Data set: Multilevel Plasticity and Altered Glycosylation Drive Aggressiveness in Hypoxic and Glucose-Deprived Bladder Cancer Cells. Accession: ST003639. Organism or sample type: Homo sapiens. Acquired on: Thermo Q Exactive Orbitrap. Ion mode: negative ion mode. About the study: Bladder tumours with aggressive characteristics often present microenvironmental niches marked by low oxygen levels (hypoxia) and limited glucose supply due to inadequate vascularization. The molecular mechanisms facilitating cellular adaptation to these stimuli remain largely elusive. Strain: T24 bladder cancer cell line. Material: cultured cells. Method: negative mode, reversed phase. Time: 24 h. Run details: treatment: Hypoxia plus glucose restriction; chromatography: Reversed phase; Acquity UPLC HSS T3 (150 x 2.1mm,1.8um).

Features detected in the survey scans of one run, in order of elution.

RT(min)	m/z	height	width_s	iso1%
2.12	257.9135	6.4e4	17	-
2.14	340.1195	3.9e5	4	-
2.14	224.9213	2.4e5	85	-
2.14	375.8449	8.4e4	29	-
2.14	185.9392	6.9e4	11	-
2.14	190.9130	6.4e4	14	-
2.14	146.9277	6.0e4	9	-
2.14	146.9443	5.9e4	11	-
2.14	346.0570	5.5e4	17	-
2.14	299.8833	5.3e4	17	-
2.16	305.8617	9.2e4	80	-
2.16	142.9506	6.5e4	20	-
2.18	306.8601	1.4e5	96	-
2.18	256.8941	8.1e4	55	-
2.18	195.8883	7.8e4	34	-
2.18	205.9158	7.2e4	29	-
2.20	294.8802	7.4e4	30	-
2.20	216.8853	7.2e4	14	-
2.20	246.8488	7.1e4	14	-
2.22	215.0928	7.4e4	39	-
2.22	214.8694	7.0e4	12	-
2.25	178.9902	1.7e5	39	-
2.25	103.0391	1.6e5	20	-
2.25	180.9127	1.4e5	258	-
2.25	174.9477	1.3e5	43	-
2.25	187.8523	9.9e4	38	-
2.25	214.8977	9.4e4	21	-
2.25	437.8150	8.3e4	52	-
2.25	263.8899	7.2e4	17	-
2.25	317.8813	6.6e4	16	-
2.25	341.8279	6.0e4	12	-
2.25	127.0393	6.0e4	25	-
2.25	187.8681	5.9e4	16	-
2.27	144.9088	7.0e4	25	-
2.27	186.8735	6.5e4	13	-
2.29	214.8915	1.2e5	9	-
2.29	201.0770	1.1e5	25	-
2.29	165.9395	7.1e4	46	-
2.31	243.0338	8.0e4	13	-
2.33	289.0729	4.5e5	5	-
